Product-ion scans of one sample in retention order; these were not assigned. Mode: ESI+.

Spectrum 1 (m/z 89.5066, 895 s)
{77.9984, 8.9}, {82.9967, 1.3}, {86.0056, 5.4}, {87.0037, 100.0}

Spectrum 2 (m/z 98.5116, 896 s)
{77.9983, 10.5}, {86.0068, 4.5}, {87.0036, 100.0}, {87.9697, 1.3}, {88.0222, 1.4}, {90.9481, 3.7}, {95.0105, 3.8}, {96.0090, 61.8}, {97.0094, 4.6}

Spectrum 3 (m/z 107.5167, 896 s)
{86.0047, 52.8}, {87.0006, 37.1}, {87.9060, 31.4}, {88.9537, 25.7}, {90.9477, 44.3}, {95.0094, 84.3}, {97.9386, 50.0}, {97.9533, 100.0}, {97.9868, 55.7}, {100.9375, 37.1}, {105.0672, 25.7}

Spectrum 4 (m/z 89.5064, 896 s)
{77.9986, 6.6}, {86.0057, 8.1}, {87.0037, 100.0}

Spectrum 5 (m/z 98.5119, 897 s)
{77.9987, 14.1}, {82.9959, 1.3}, {86.0058, 4.3}, {87.0041, 100.0}, {88.0040, 3.0}, {90.9475, 5.5}, {95.0120, 2.0}, {96.0092, 37.6}, {97.0092, 3.5}

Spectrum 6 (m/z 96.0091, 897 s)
{74.9372, 1.7}, {76.9989, 2.8}, {77.9990, 10.8}, {81.9341, 1.5}, {82.9960, 3.9}, {86.0059, 43.9}, {87.0036, 100.0}, {88.0043, 2.8}, {88.9536, 1.8}, {90.9489, 16.2}, {94.0509, 2.1}, {96.0088, 53.0}

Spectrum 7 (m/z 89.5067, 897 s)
{74.9371, 1.9}, {77.9981, 13.8}, {79.0178, 1.4}, {82.9965, 1.6}, {86.0072, 5.1}, {86.9177, 1.1}, {87.0038, 100.0}, {87.0912, 1.9}, {88.0039, 2.8}

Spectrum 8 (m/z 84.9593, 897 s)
{77.9826, 16.8}, {81.9369, 13.5}, {84.9592, 100.0}

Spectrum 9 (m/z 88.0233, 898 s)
{77.9762, 13.7}, {77.9979, 100.0}, {78.9978, 16.8}, {81.9365, 36.1}, {86.0054, 70.9}, {86.0609, 9.8}, {88.0238, 33.7}

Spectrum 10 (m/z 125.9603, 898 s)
{76.9322, 8.7}, {79.0209, 7.3}, {84.9393, 7.1}, {84.9596, 100.0}, {92.0244, 6.6}, {99.9479, 6.1}, {100.9521, 3.8}, {101.9457, 3.8}, {102.9679, 9.0}, {103.9422, 4.5}, {108.9588, 8.0}, {112.9400, 6.1}, {114.9460, 6.1}, {114.9654, 16.7}, {115.0147, 5.4}, {115.9454, 15.6}, {116.9719, 44.6}, {117.9536, 5.9}, {122.0212, 7.8}, {124.0868, 24.5}

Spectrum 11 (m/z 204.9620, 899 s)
{80.9446, 12.6}, {84.9584, 100.0}, {89.9633, 14.0}, {100.9477, 8.8}, {102.9680, 12.3}, {125.9888, 10.1}, {130.9450, 8.8}, {130.9643, 8.5}, {136.9836, 9.3}, {141.0017, 9.0}, {143.9958, 14.5}, {145.9285, 14.0}, {146.9954, 9.6}, {163.9368, 17.0}, {173.0906, 9.0}, {177.9772, 28.8}, {181.9482, 16.4}, {188.9606, 9.9}, {195.0187, 12.6}, {195.9840, 9.6}, {202.8913, 9.6}, {202.9782, 13.1}

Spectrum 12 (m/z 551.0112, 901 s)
{84.0839, 8.5}, {115.9588, 30.4}, {170.9937, 9.9}, {184.9525, 12.0}, {188.9218, 11.6}, {275.0775, 9.7}, {454.9434, 15.6}, {483.7900, 9.7}, {485.2531, 8.7}, {495.2291, 9.2}, {510.1104, 9.7}, {526.4971, 15.3}, {526.9238, 11.8}, {526.9903, 100.0}, {527.4951, 54.5}, {528.5013, 9.9}, {529.4909, 14.9}, {536.9883, 15.3}, {537.9904, 12.0}, {538.5009, 88.2}, {538.9941, 42.2}, {539.5057, 20.5}

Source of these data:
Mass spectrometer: maXis
This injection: run type: pooled QC
Study: CalTech murine model autism study 1st set
